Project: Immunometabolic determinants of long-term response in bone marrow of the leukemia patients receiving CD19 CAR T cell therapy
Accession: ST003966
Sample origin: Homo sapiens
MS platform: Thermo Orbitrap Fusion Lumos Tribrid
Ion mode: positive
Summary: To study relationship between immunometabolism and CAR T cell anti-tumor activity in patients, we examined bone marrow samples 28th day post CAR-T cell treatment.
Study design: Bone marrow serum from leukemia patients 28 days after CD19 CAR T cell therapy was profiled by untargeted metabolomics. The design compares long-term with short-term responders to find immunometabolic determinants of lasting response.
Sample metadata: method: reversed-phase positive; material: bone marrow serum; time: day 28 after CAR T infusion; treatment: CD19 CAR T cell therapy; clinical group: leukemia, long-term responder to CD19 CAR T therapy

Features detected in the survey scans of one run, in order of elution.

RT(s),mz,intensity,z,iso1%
591,494.8415,1.3e6,2,36
591,617.0984,1.2e6,-,-
591,267.1720,1.1e6,-,-
591,279.6099,1.0e6,-,-
591,706.9750,9.5e5,-,-
591,695.9839,8.8e5,2,87
591,271.2268,8.8e5,-,-
591,361.2739,7.3e5,-,-
591,539.7188,7.2e5,-,-
592,204.1383,4.5e6,-,-
592,235.1694,3.3e6,-,-
592,512.3345,3.0e6,1,32
592,822.0717,1.4e6,-,-
592,554.0595,1.2e6,-,-
592,283.0787,1.1e6,-,-
592,509.3797,8.7e5,-,-
592,548.3842,8.6e5,-,-
593,340.3938,2.5e6,-,-
593,178.2903,2.4e6,-,-
593,589.9018,1.4e6,2,69
593,684.9615,9.4e5,2,94
593,249.1849,7.0e5,-,-
593,116.9619,5.5e6,-,-
593,922.6665,3.6e6,1,48
593,267.6099,2.4e6,-,-
593,337.2738,2.3e6,-,-
593,124.0868,2.0e6,-,-
593,461.8375,1.7e6,2,48
593,535.2113,1.3e6,-,-
593,617.4322,1.3e6,-,-
593,395.2771,1.1e6,-,-
593,631.7740,1.0e6,3,107
593,534.2127,1.0e6,-,-
594,470.3505,6.3e6,2,44
594,268.1090,2.4e6,2,35
594,508.3761,2.3e6,-,-
594,542.4262,2.0e6,1,24
594,539.0498,1.8e6,3,100
594,799.5575,1.7e6,2,113
594,524.7088,1.4e6,3,51
594,500.2747,1.2e6,-,-
594,472.8284,1.0e6,2,55
594,112.5195,1.0e6,-,-
594,566.9156,7.5e5,-,-
594,567.8885,1.5e6,-,-
594,651.9577,1.3e6,2,61
594,673.9709,1.0e6,2,94
594,821.5687,9.9e5,-,-
595,544.4010,2.1e6,-,-
595,777.5437,2.1e6,2,113
595,556.8977,2.1e6,2,63
595,182.9852,7.7e5,-,-
595,566.4140,2.3e6,-,-
595,602.7577,1.1e6,3,59
595,662.9489,1.1e6,-,-
595,474.3063,8.1e5,-,-
596,101.0115,9.1e5,-,-
596,450.8149,7.4e5,-,-
597,116.9619,6.4e6,-,-
597,878.6405,4.9e6,1,48
597,115.9640,4.5e6,-,-
597,156.9906,2.8e6,-,-
597,448.3376,2.7e6,2,50
597,117.9595,2.1e6,-,-
597,545.8756,1.5e6,-,-
597,588.0825,1.2e6,-,-
597,439.8243,1.2e6,2,51
597,693.4754,8.5e5,-,-
597,680.8061,7.8e5,-,-
597,688.5205,4.8e6,1,38
597,755.5316,3.5e6,2,98
597,534.8846,2.1e6,2,74
597,640.9353,1.3e6,2,63
597,509.6985,1.1e6,3,57
597,850.5902,9.8e5,2,85
597,665.7963,9.3e5,3,72
598,629.9448,1.7e6,2,58
598,528.3085,1.6e6,-,-
598,573.0724,1.5e6,3,113
598,651.1208,9.1e5,3,121
598,663.4504,8.0e5,2,75
598,544.9023,7.3e5,-,-
598,416.2646,2.0e6,-,-
598,522.3877,1.7e6,-,-
598,110.0200,1.1e6,-,-
598,1068.7605,8.9e5,-,-
598,498.4002,7.2e5,-,-
598,504.3581,7.0e5,-,-
598,735.0226,6.9e5,-,-
599,1024.7345,1.5e6,1,61
599,587.7480,1.4e6,-,-
599,399.2376,1.0e6,-,-
599,444.2958,9.0e5,-,-
599,223.9885,7.5e5,-,-
599,834.6140,5.9e6,1,47
599,733.5181,4.3e6,2,91
599,617.4481,2.2e6,2,42
599,512.8714,2.0e6,2,61
599,523.8621,1.4e6,-,-
599,636.4454,1.1e6,3,103
